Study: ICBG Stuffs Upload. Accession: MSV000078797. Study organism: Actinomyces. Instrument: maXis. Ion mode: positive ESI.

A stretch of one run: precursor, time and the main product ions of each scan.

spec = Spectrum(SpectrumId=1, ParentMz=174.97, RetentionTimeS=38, peakList={116.98: 22, 120.94: 31, 120.95: 57, 124.98: 20, 126.37: 21, 134.48: 20, 134.94: 21, 136.91: 24, 138.95: 100, 142.99: 22, 156.96: 56, 158.95: 25, 163.96: 21, 174.98: 45})

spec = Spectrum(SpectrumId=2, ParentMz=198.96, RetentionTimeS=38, peakList={65.67: 28, 100.39: 29, 116.93: 36, 120.95: 46, 122.95: 38, 134.99: 30, 136.96: 32, 138.95: 55, 140.96: 41, 156.96: 71, 174.97: 100, 175.98: 45, 176.98: 30, 179.97: 31})

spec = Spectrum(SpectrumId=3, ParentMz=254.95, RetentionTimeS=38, peakList={48.18: 16, 163.98: 16, 183.92: 16, 192.94: 19, 198.93: 73, 199.91: 19, 207.89: 15, 216.94: 43, 217.93: 19, 221.93: 17, 234.95: 100, 236.94: 22, 252.95: 40, 254.99: 17})

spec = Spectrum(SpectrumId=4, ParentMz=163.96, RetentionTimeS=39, peakList={47.19: 31, 71.09: 28, 88.95: 25, 97.96: 29, 115.97: 29, 116.93: 25, 124.97: 37, 133.98: 100, 134.72: 31, 134.95: 28, 142.99: 35, 143.09: 28, 143.48: 25, 163.96: 29})

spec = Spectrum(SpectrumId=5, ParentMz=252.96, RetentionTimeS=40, peakList={56.96: 18, 81.19: 19, 140.92: 17, 144.13: 18, 180.92: 21, 184.42: 18, 193.44: 17, 198.93: 65, 199.93: 19, 200.93: 18, 216.94: 61, 217.95: 26, 218.93: 20, 234.95: 100})

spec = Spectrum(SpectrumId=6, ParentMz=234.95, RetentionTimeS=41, peakList={62.57: 37, 78.44: 34, 106.96: 34, 109.95: 32, 132.91: 31, 173.93: 34, 194.04: 36, 198.93: 69, 200.93: 34, 200.94: 32, 205.32: 32, 208.93: 36, 216.94: 81, 234.95: 100})

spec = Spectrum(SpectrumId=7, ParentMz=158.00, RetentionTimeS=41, peakList={88.95: 43, 97.96: 41, 98.46: 45, 107.96: 45, 116.93: 45, 124.97: 74, 133.98: 100, 134.48: 53, 134.98: 69, 135.00: 46, 142.98: 79, 143.98: 42, 145.49: 49, 146.97: 47})

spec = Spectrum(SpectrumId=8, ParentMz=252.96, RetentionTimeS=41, peakList={85.89: 17, 115.05: 17, 132.17: 20, 156.48: 19, 180.92: 24, 186.93: 19, 198.93: 69, 199.93: 21, 200.93: 23, 203.92: 19, 216.94: 53, 217.43: 20, 234.95: 100, 252.96: 37})

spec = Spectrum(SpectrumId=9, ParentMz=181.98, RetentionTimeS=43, peakList={71.22: 22, 88.96: 23, 97.97: 20, 106.96: 20, 115.97: 23, 122.93: 21, 124.98: 68, 133.98: 100, 134.95: 21, 138.97: 22, 142.98: 50, 160.94: 23, 163.96: 22, 170.91: 19})

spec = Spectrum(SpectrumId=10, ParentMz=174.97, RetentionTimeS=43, peakList={69.84: 22, 77.01: 22, 99.41: 22, 116.99: 21, 118.03: 25, 120.95: 25, 133.98: 42, 134.94: 22, 138.95: 74, 139.95: 33, 142.99: 26, 156.96: 100, 166.97: 22, 174.97: 46})

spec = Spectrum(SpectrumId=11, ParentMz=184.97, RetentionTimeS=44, peakList={62.62: 21, 88.07: 21, 88.95: 22, 97.96: 40, 106.97: 62, 115.97: 100, 118.94: 23, 124.97: 41, 133.98: 57, 137.45: 24, 138.96: 22, 142.98: 22, 154.97: 28, 156.97: 24})

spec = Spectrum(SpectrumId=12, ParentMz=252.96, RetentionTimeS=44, peakList={67.00: 15, 105.53: 15, 168.92: 24, 182.94: 18, 198.93: 70, 199.93: 28, 216.94: 66, 219.43: 15, 222.93: 17, 231.02: 15, 234.95: 100, 235.94: 22, 236.95: 33, 252.96: 26})

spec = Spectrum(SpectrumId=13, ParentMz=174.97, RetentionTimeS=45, peakList={86.91: 19, 98.96: 19, 120.95: 22, 122.96: 32, 133.98: 31, 135.48: 19, 135.58: 20, 138.95: 73, 139.95: 27, 142.98: 40, 145.95: 21, 152.95: 39, 156.96: 58, 174.97: 100})

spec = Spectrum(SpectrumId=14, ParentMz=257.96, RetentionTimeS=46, peakList={116.93: 50, 133.97: 50, 134.94: 50, 145.95: 40, 180.92: 47, 181.00: 43, 184.93: 52, 193.88: 41, 198.92: 65, 200.93: 62, 216.94: 64, 236.95: 100, 237.95: 66, 248.97: 41})

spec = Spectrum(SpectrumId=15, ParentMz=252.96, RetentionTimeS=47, peakList={87.36: 22, 120.95: 24, 126.53: 22, 159.40: 22, 167.92: 22, 178.92: 28, 180.92: 54, 180.94: 28, 198.93: 100, 204.93: 22, 208.93: 31, 216.94: 77, 234.95: 83, 252.95: 31})

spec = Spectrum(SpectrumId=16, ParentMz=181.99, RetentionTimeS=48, peakList={92.95: 26, 96.67: 27, 97.97: 29, 109.94: 31, 115.97: 28, 116.93: 26, 120.95: 71, 124.97: 48, 126.96: 38, 133.98: 100, 138.97: 26, 142.99: 33, 152.95: 46, 156.98: 32})

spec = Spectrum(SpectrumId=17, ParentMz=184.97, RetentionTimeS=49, peakList={88.95: 60, 97.96: 53, 106.97: 70, 107.96: 29, 115.97: 55, 124.97: 54, 125.97: 31, 127.89: 33, 133.98: 100, 136.95: 31, 138.96: 30, 143.49: 31, 156.97: 42, 174.99: 48})

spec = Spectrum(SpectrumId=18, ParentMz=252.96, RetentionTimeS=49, peakList={74.31: 17, 100.90: 19, 174.99: 18, 181.41: 17, 198.93: 54, 200.92: 19, 208.94: 19, 211.45: 25, 216.94: 74, 234.84: 20, 234.95: 100, 235.94: 21, 236.95: 33, 252.95: 21})

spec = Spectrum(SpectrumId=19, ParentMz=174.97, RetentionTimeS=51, peakList={54.37: 18, 59.42: 22, 66.48: 23, 103.08: 24, 115.97: 20, 118.93: 19, 120.95: 54, 125.48: 23, 138.95: 51, 156.96: 83, 158.97: 21, 163.96: 21, 172.95: 20, 174.97: 100})

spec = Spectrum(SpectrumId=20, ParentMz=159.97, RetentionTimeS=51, peakList={97.96: 13, 101.95: 45, 116.93: 46, 117.48: 65, 125.97: 48, 134.47: 39, 134.98: 66, 135.98: 100, 140.93: 46, 140.95: 22})

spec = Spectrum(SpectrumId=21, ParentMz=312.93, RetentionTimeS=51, peakList={178.73: 39, 214.93: 35, 221.93: 32, 254.86: 31, 258.90: 67, 260.94: 30, 276.91: 100, 277.91: 43, 281.89: 35, 286.91: 29, 294.92: 68, 295.90: 38, 297.90: 33, 312.93: 41})

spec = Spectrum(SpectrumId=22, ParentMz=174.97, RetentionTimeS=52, peakList={49.95: 21, 102.97: 20, 107.61: 18, 116.94: 21, 120.95: 20, 122.95: 37, 124.97: 47, 134.94: 32, 138.13: 20, 138.95: 100, 156.96: 35, 157.96: 18, 158.97: 19, 174.97: 78})

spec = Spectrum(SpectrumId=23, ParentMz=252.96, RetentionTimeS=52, peakList={79.00: 16, 85.79: 13, 155.92: 13, 180.92: 14, 195.93: 14, 196.93: 15, 198.93: 48, 200.92: 24, 216.43: 14, 216.94: 43, 234.95: 100, 235.94: 24, 236.95: 21, 252.96: 19})

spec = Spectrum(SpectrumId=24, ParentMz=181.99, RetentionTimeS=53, peakList={100.93: 36, 102.96: 21, 106.96: 27, 115.97: 28, 120.94: 24, 120.96: 24, 122.96: 21, 124.97: 100, 128.07: 19, 133.98: 54, 138.96: 23, 154.95: 26, 170.97: 33, 174.97: 19})

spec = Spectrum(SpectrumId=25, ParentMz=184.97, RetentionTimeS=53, peakList={88.95: 36, 98.46: 38, 106.96: 36, 115.97: 66, 116.04: 35, 120.95: 37, 124.97: 77, 125.47: 41, 133.98: 100, 134.94: 41, 134.98: 38, 142.99: 69, 143.49: 35, 143.99: 33})

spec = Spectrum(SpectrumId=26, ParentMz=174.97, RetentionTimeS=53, peakList={55.26: 28, 94.00: 26, 120.95: 33, 121.22: 26, 122.95: 46, 124.97: 46, 133.98: 39, 134.94: 56, 138.95: 79, 140.95: 32, 156.96: 60, 158.97: 33, 166.96: 46, 174.97: 100})

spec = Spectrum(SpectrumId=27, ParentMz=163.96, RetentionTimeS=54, peakList={54.53: 60, 60.77: 54, 107.46: 43, 115.97: 69, 116.93: 98, 125.97: 51, 127.95: 58, 133.98: 75, 134.95: 56, 142.98: 59, 143.98: 100, 145.95: 47, 149.07: 50, 152.95: 42})

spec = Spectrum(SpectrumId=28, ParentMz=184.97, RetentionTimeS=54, peakList={73.61: 27, 97.96: 43, 106.96: 32, 107.46: 25, 115.97: 57, 116.97: 29, 124.97: 50, 133.98: 100, 134.95: 41, 138.96: 22, 142.98: 41, 165.46: 23, 172.96: 38, 174.98: 30})

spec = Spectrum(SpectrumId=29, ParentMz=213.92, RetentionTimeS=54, peakList={76.74: 15, 88.95: 16, 98.96: 15, 115.97: 45, 118.94: 21, 124.98: 39, 133.98: 100, 134.48: 27, 136.94: 15, 142.98: 44, 143.92: 16, 155.14: 21, 162.96: 16, 167.94: 17})

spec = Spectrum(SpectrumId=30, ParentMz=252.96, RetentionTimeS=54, peakList={114.57: 13, 142.57: 14, 143.06: 13, 180.92: 18, 198.93: 27, 208.93: 15, 209.93: 12, 213.06: 13, 216.94: 43, 232.96: 12, 234.95: 100, 235.95: 12, 236.95: 12, 252.95: 18})

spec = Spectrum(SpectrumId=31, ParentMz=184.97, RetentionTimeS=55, peakList={88.95: 34, 97.97: 19, 98.47: 23, 106.96: 20, 115.97: 66, 122.97: 18, 124.97: 62, 133.98: 100, 134.48: 20, 134.94: 30, 142.98: 22, 151.99: 20, 152.99: 18, 172.97: 19})

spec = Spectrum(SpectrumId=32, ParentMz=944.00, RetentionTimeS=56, peakList={716.17: 21, 719.16: 27, 742.12: 18, 760.65: 12, 803.12: 18, 841.61: 9, 844.10: 20, 926.79: 14, 944.00: 100, 944.11: 15})

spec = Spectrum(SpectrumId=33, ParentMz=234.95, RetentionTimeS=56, peakList={104.95: 40, 117.35: 40, 130.51: 50, 132.90: 57, 140.98: 34, 155.45: 40, 155.92: 40, 158.97: 38, 166.44: 41, 180.92: 47, 184.97: 33, 197.94: 36, 198.93: 35, 234.95: 100})

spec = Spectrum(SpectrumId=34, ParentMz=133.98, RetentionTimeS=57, peakList={124.97: 95, 133.98: 100})

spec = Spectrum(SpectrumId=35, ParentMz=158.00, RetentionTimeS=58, peakList={97.96: 33, 106.96: 28, 106.99: 27, 115.97: 100, 116.93: 28, 116.96: 29, 120.95: 36, 124.97: 37, 133.98: 44, 134.98: 38, 138.96: 36, 142.99: 84, 148.45: 27, 154.98: 38})

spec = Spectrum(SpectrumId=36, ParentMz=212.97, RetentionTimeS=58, peakList={97.96: 60, 104.95: 35, 106.96: 70, 107.46: 34, 115.97: 82, 124.86: 32, 124.97: 100, 125.47: 40, 133.98: 40, 134.48: 32, 142.98: 53, 143.98: 33, 146.45: 36, 163.96: 43})

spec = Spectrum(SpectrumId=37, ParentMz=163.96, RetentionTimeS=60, peakList={60.76: 25, 74.95: 33, 106.96: 30, 110.99: 30, 115.97: 29, 116.93: 25, 124.98: 100, 126.97: 39, 133.98: 57, 137.95: 35, 139.95: 25, 142.99: 25, 152.98: 32, 155.96: 33})

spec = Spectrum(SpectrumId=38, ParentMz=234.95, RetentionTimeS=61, peakList={47.84: 38, 136.97: 34, 144.45: 31, 168.92: 51, 168.98: 34, 178.92: 31, 182.91: 29, 184.97: 42, 198.92: 45, 200.92: 53, 209.94: 31, 213.45: 30, 216.94: 64, 234.95: 100})

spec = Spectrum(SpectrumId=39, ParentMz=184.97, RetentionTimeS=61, peakList={56.74: 61, 88.95: 59, 97.96: 77, 106.96: 100, 116.93: 52, 124.98: 52, 125.47: 54, 133.98: 99, 134.94: 54, 134.96: 50, 142.98: 77, 168.93: 53, 174.96: 54, 174.98: 80})

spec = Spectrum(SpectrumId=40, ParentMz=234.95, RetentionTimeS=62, peakList={130.54: 29, 135.85: 32, 168.93: 40, 182.91: 33, 185.93: 29, 186.93: 29, 194.91: 42, 198.93: 71, 200.95: 31, 203.93: 32, 204.95: 36, 216.94: 100, 217.94: 30, 234.96: 52})

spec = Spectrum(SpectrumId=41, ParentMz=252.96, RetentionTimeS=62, peakList={46.34: 20, 110.98: 19, 132.16: 17, 160.18: 20, 198.59: 18, 198.93: 89, 200.88: 22, 208.92: 37, 216.94: 98, 217.93: 18, 234.95: 100, 235.95: 18, 246.63: 19, 252.95: 28})

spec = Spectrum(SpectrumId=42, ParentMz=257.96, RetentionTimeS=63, peakList={50.82: 38, 92.06: 34, 124.98: 32, 131.18: 34, 169.02: 36, 180.93: 44, 198.91: 47, 198.93: 36, 214.27: 45, 216.93: 32, 234.94: 100, 235.94: 35, 237.94: 37, 252.95: 44})

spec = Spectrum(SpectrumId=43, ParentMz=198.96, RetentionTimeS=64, peakList={52.28: 18, 59.62: 19, 84.11: 18, 113.42: 20, 120.94: 18, 122.95: 24, 138.96: 58, 139.95: 27, 140.96: 24, 152.96: 24, 156.96: 54, 158.97: 34, 174.97: 100, 198.97: 22})

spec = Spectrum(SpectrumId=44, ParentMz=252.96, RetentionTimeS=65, peakList={180.92: 18, 185.90: 15, 198.93: 42, 199.93: 35, 200.93: 33, 200.95: 17, 208.92: 23, 216.94: 67, 217.94: 15, 218.94: 20, 234.95: 100, 235.95: 18, 236.94: 18, 252.95: 22})

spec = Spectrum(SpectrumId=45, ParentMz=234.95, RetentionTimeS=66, peakList={120.96: 31, 150.92: 48, 160.91: 31, 175.94: 32, 180.92: 91, 198.93: 64, 199.92: 30, 199.94: 36, 202.96: 30, 207.14: 36, 208.92: 31, 216.94: 63, 218.94: 46, 234.95: 100})

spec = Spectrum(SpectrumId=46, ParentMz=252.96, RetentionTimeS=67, peakList={87.75: 18, 180.92: 29, 186.94: 18, 198.93: 89, 200.93: 23, 208.92: 26, 209.92: 18, 216.94: 59, 217.95: 28, 234.85: 18, 234.95: 100, 235.95: 19, 236.95: 28, 252.96: 23})

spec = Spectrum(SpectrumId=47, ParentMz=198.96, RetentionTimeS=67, peakList={101.40: 33, 120.95: 67, 122.95: 51, 138.95: 100, 138.97: 62, 140.96: 52, 156.96: 63, 157.96: 57, 158.97: 45, 161.10: 31, 163.46: 36, 174.97: 94, 175.98: 54, 176.98: 75})

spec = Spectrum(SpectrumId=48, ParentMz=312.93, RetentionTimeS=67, peakList={86.31: 34, 127.93: 33, 189.58: 29, 199.92: 33, 224.87: 27, 232.85: 33, 258.90: 27, 259.90: 31, 276.91: 100, 291.90: 29, 294.92: 95, 296.94: 36, 299.90: 45, 312.95: 33})

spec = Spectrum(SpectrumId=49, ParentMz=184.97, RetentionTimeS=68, peakList={93.23: 20, 106.96: 36, 115.97: 18, 117.96: 20, 124.97: 20, 133.98: 100, 134.48: 18, 134.94: 17, 134.98: 18, 139.84: 18, 142.98: 43, 144.00: 17, 146.45: 20, 174.99: 18})

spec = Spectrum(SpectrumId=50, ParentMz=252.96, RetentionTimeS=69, peakList={58.54: 28, 81.90: 24, 198.93: 54, 208.93: 60, 216.93: 45, 217.94: 26, 230.93: 25, 234.95: 100, 234.99: 25, 235.94: 28, 236.94: 24, 236.98: 24, 239.92: 27, 252.94: 26})

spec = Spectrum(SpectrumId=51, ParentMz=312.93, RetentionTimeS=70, peakList={156.88: 27, 183.08: 39, 216.95: 27, 228.39: 34, 236.94: 29, 258.90: 73, 261.88: 29, 270.42: 27, 276.91: 100, 276.97: 34, 292.91: 28, 294.92: 32, 295.93: 37, 296.92: 31})

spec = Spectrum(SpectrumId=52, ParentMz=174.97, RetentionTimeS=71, peakList={93.23: 22, 115.96: 19, 116.92: 18, 120.94: 32, 122.95: 36, 127.94: 28, 133.98: 34, 138.95: 51, 143.22: 18, 152.95: 23, 156.96: 100, 158.97: 21, 159.00: 18, 174.97: 82})

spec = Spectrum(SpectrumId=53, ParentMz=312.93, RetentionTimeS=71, peakList={154.48: 30, 179.99: 31, 182.94: 41, 189.84: 35, 223.92: 36, 251.92: 36, 258.90: 58, 263.90: 61, 270.42: 35, 276.91: 100, 290.90: 31, 292.91: 36, 294.92: 29, 297.90: 31})

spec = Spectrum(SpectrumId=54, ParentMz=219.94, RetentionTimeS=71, peakList={64.98: 43, 129.34: 40, 134.10: 48, 134.94: 100, 138.96: 69, 152.96: 46, 158.11: 48, 160.04: 47, 168.93: 42, 182.47: 25, 196.91: 51, 212.92: 68})

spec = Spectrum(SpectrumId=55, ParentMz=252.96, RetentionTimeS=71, peakList={96.93: 24, 107.96: 30, 120.95: 24, 150.91: 25, 180.92: 37, 187.76: 28, 198.93: 100, 208.93: 30, 212.92: 24, 216.94: 87, 234.95: 90, 237.72: 24, 248.94: 24, 252.95: 41})

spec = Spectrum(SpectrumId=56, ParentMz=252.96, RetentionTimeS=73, peakList={78.72: 19, 112.34: 20, 125.99: 19, 174.99: 22, 180.92: 26, 198.93: 100, 214.92: 19, 216.94: 24, 225.25: 23, 234.95: 78, 235.95: 27, 236.95: 23, 237.93: 19, 252.95: 24})

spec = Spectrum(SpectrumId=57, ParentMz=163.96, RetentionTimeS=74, peakList={69.20: 26, 106.96: 40, 111.96: 37, 115.97: 32, 118.94: 27, 124.97: 100, 125.99: 28, 127.95: 28, 133.98: 28, 134.94: 39, 142.99: 30, 143.49: 33, 145.00: 33, 160.02: 29})

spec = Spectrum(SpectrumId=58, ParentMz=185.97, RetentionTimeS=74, peakList={88.95: 59, 97.96: 54, 104.07: 33, 106.96: 55, 115.97: 53, 133.98: 100, 133.99: 41, 134.48: 42, 136.95: 36, 138.98: 47, 139.95: 33, 142.98: 33, 143.49: 36, 152.95: 35})

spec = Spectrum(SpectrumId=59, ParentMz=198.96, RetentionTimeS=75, peakList={85.22: 25, 106.84: 31, 114.97: 26, 123.95: 27, 125.93: 28, 135.67: 29, 138.96: 100, 139.96: 32, 140.96: 52, 156.97: 76, 158.97: 59, 174.98: 77, 176.98: 69, 182.88: 27})

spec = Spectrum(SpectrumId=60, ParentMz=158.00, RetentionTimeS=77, peakList={80.17: 34, 88.95: 54, 97.96: 39, 106.96: 38, 106.99: 37, 107.47: 50, 115.96: 37, 116.94: 34, 119.93: 34, 120.94: 43, 124.97: 100, 125.97: 42, 133.98: 48, 142.99: 99})

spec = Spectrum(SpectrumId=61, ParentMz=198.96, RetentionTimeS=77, peakList={54.15: 35, 100.94: 38, 101.23: 34, 120.95: 42, 120.97: 40, 122.95: 38, 129.98: 36, 138.95: 91, 138.96: 68, 156.97: 36, 158.97: 37, 174.97: 100, 176.97: 62, 178.93: 36})

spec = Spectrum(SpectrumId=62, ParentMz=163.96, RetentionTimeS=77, peakList={57.45: 41, 97.96: 33, 98.46: 41, 98.95: 32, 115.97: 39, 116.95: 32, 116.98: 35, 124.96: 41, 124.98: 98, 133.98: 61, 134.48: 34, 136.95: 37, 142.98: 33, 163.96: 100})

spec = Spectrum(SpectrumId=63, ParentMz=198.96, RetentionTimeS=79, peakList={74.98: 27, 78.25: 28, 107.52: 33, 112.74: 24, 120.95: 26, 122.95: 30, 138.95: 100, 156.96: 71, 158.98: 38, 159.97: 33, 174.98: 99, 176.98: 25, 177.98: 26, 192.99: 46})

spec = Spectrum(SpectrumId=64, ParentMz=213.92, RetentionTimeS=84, peakList={79.21: 48, 89.95: 53, 97.96: 75, 106.96: 100, 107.93: 46, 124.98: 88, 127.94: 54, 133.98: 47, 134.48: 47, 143.48: 54, 145.95: 54, 156.96: 54, 163.97: 48, 168.93: 47})

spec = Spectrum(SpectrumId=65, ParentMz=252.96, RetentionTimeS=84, peakList={49.93: 22, 72.31: 21, 155.93: 23, 163.96: 21, 180.92: 24, 198.93: 56, 199.93: 49, 216.94: 83, 217.95: 23, 234.95: 100, 235.95: 28, 236.95: 27, 252.95: 33, 252.97: 20})

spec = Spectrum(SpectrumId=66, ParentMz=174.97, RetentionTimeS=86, peakList={82.45: 28, 88.45: 30, 95.97: 28, 116.93: 35, 133.98: 31, 134.94: 41, 138.95: 72, 154.96: 33, 156.96: 97, 157.97: 49, 158.96: 38, 158.98: 35, 163.05: 28, 174.97: 100})

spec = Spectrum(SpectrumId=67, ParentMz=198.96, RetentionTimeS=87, peakList={78.79: 27, 101.18: 26, 122.95: 40, 138.95: 43, 139.95: 27, 140.96: 28, 156.96: 100, 156.99: 26, 157.96: 27, 158.97: 60, 165.92: 26, 168.93: 29, 174.98: 49, 176.98: 25})

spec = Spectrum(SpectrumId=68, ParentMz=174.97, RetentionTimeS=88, peakList={86.76: 21, 122.95: 26, 124.98: 19, 127.95: 20, 134.02: 17, 134.94: 35, 138.95: 38, 140.95: 19, 142.98: 18, 148.95: 18, 155.96: 17, 156.96: 32, 163.96: 18, 174.97: 100})

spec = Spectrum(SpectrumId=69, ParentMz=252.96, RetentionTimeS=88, peakList={54.09: 23, 107.95: 21, 117.23: 19, 174.99: 35, 184.98: 20, 198.93: 61, 200.94: 23, 208.92: 35, 212.92: 27, 216.94: 71, 230.01: 23, 234.95: 100, 235.94: 29, 252.95: 27})

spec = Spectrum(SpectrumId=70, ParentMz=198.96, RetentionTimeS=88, peakList={89.50: 24, 120.95: 45, 122.95: 33, 134.95: 25, 138.95: 100, 139.29: 25, 140.96: 39, 156.96: 38, 158.97: 33, 169.94: 29, 174.97: 64, 175.97: 32, 176.98: 26, 176.99: 31})

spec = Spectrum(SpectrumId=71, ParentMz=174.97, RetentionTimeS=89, peakList={97.96: 25, 115.97: 43, 120.94: 25, 122.95: 30, 130.44: 23, 133.98: 26, 136.00: 23, 138.95: 88, 139.95: 28, 142.99: 29, 156.96: 100, 158.97: 40, 163.96: 25, 174.97: 94})

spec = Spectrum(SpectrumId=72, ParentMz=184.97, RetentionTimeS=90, peakList={69.75: 45, 88.96: 39, 106.96: 72, 108.24: 37, 115.97: 38, 116.93: 47, 124.98: 40, 125.97: 37, 133.98: 100, 136.94: 39, 154.97: 42, 163.96: 60, 169.90: 38, 175.97: 43})

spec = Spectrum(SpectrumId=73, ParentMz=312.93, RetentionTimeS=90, peakList={230.94: 32, 242.93: 29, 246.90: 47, 252.41: 29, 255.38: 30, 258.90: 47, 259.90: 32, 269.92: 38, 270.43: 33, 271.92: 41, 276.91: 74, 277.91: 48, 294.92: 100, 312.93: 30})

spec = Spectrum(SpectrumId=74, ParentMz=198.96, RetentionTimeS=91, peakList={79.84: 21, 98.54: 32, 116.97: 28, 120.97: 25, 124.94: 30, 140.96: 25, 150.95: 22, 156.96: 73, 156.98: 30, 158.97: 45, 174.97: 100, 176.98: 25, 178.97: 23, 192.98: 29})

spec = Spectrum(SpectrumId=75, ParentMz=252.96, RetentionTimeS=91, peakList={112.57: 18, 138.96: 19, 163.96: 22, 165.91: 19, 168.73: 18, 172.98: 24, 188.03: 19, 189.44: 19, 191.94: 19, 198.93: 93, 216.94: 43, 234.95: 100, 236.94: 32, 237.94: 26})

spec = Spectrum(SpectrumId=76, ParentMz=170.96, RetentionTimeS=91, peakList={61.49: 31, 74.60: 37, 98.95: 43, 106.96: 47, 116.93: 100, 124.97: 46, 127.99: 32, 133.98: 28, 134.49: 39, 134.94: 74, 136.93: 35, 143.48: 35, 152.96: 31, 163.80: 37})

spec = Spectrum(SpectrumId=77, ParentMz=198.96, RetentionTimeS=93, peakList={51.48: 18, 82.95: 18, 94.79: 18, 116.93: 21, 122.95: 20, 138.95: 35, 140.96: 24, 156.97: 43, 158.97: 26, 174.97: 100, 174.99: 37, 176.96: 18, 178.92: 20, 194.99: 21})

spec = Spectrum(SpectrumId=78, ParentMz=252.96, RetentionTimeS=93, peakList={71.68: 24, 127.91: 21, 136.95: 19, 152.96: 29, 180.92: 30, 185.90: 20, 198.93: 52, 199.93: 25, 216.94: 45, 217.94: 24, 229.12: 19, 234.95: 100, 235.95: 39, 252.96: 37})

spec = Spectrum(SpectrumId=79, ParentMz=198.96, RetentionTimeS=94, peakList={54.50: 17, 57.23: 18, 68.03: 21, 97.99: 17, 115.98: 22, 133.01: 22, 135.94: 23, 138.95: 27, 140.96: 37, 152.07: 17, 156.96: 100, 172.11: 17, 174.97: 33, 176.98: 19})

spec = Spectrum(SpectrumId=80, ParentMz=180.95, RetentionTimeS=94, peakList={97.97: 100, 99.85: 33, 100.94: 22, 115.96: 55, 116.93: 38, 118.94: 59, 124.27: 27, 134.95: 48, 137.97: 28, 152.95: 39, 154.98: 29, 168.92: 42, 170.96: 41, 181.08: 47})

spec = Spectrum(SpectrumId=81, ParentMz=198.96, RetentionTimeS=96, peakList={116.94: 18, 120.96: 46, 122.95: 32, 133.97: 24, 135.52: 18, 138.95: 82, 140.96: 22, 152.96: 18, 154.96: 18, 156.96: 100, 157.00: 19, 174.97: 45, 175.97: 18, 176.98: 38})

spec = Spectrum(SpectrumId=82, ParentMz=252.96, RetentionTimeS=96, peakList={148.12: 18, 180.92: 36, 183.91: 18, 193.95: 18, 198.93: 70, 199.39: 22, 200.93: 20, 203.92: 18, 216.94: 75, 234.95: 100, 240.44: 19, 243.41: 20, 249.13: 19, 252.96: 37})

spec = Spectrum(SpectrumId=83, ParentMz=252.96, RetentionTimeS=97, peakList={45.36: 18, 180.92: 19, 193.95: 18, 198.93: 56, 199.07: 21, 199.93: 17, 212.91: 17, 213.93: 19, 216.94: 45, 221.93: 19, 234.95: 100, 235.95: 34, 236.94: 26, 252.96: 43})

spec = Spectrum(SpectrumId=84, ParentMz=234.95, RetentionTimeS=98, peakList={145.68: 30, 148.78: 28, 158.46: 33, 179.92: 28, 182.91: 32, 186.94: 32, 186.96: 28, 198.93: 53, 199.52: 34, 200.92: 36, 201.44: 36, 202.95: 29, 209.92: 29, 234.95: 100})

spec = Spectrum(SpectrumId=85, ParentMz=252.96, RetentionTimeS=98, peakList={198.65: 24, 198.93: 100, 200.91: 22, 200.93: 23, 206.89: 24, 206.92: 22, 216.94: 96, 222.93: 26, 223.06: 24, 230.94: 23, 234.95: 90, 236.94: 36, 252.96: 36, 252.96: 34})

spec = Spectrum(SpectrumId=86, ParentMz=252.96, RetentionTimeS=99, peakList={119.63: 17, 134.14: 16, 156.47: 17, 161.48: 17, 170.15: 15, 198.82: 15, 198.93: 54, 199.93: 15, 201.93: 17, 216.94: 41, 218.95: 17, 234.95: 100, 235.91: 18, 237.95: 17})

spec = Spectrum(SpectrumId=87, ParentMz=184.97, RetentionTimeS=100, peakList={75.06: 23, 88.95: 33, 97.95: 44, 106.96: 79, 115.97: 35, 116.47: 24, 124.97: 37, 125.02: 25, 125.47: 24, 133.98: 100, 138.96: 28, 142.99: 22, 152.95: 44, 163.98: 24})

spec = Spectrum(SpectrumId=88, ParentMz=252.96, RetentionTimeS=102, peakList={89.38: 22, 158.93: 22, 167.91: 31, 180.92: 28, 198.93: 81, 200.93: 33, 214.20: 24, 216.91: 23, 216.94: 95, 231.94: 23, 234.95: 100, 235.95: 31, 239.94: 24, 252.96: 27})

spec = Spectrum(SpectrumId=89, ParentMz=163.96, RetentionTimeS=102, peakList={61.21: 44, 92.85: 57, 106.96: 63, 107.46: 65, 115.97: 52, 116.93: 90, 120.94: 55, 124.97: 98, 127.95: 52, 133.98: 100, 134.94: 55, 140.95: 45, 142.98: 98, 145.46: 52})

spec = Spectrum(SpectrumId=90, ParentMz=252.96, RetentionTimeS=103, peakList={63.51: 17, 94.57: 21, 97.58: 17, 137.06: 19, 162.33: 18, 180.92: 22, 182.94: 20, 198.93: 29, 199.94: 24, 216.94: 65, 234.95: 100, 235.95: 23, 236.95: 21, 252.96: 22})

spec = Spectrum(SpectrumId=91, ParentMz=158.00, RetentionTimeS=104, peakList={88.95: 50, 97.96: 31, 106.96: 33, 115.97: 32, 116.93: 21, 116.98: 27, 124.69: 23, 124.97: 100, 129.51: 36, 133.98: 37, 134.94: 62, 134.98: 29, 143.99: 30, 152.95: 18})
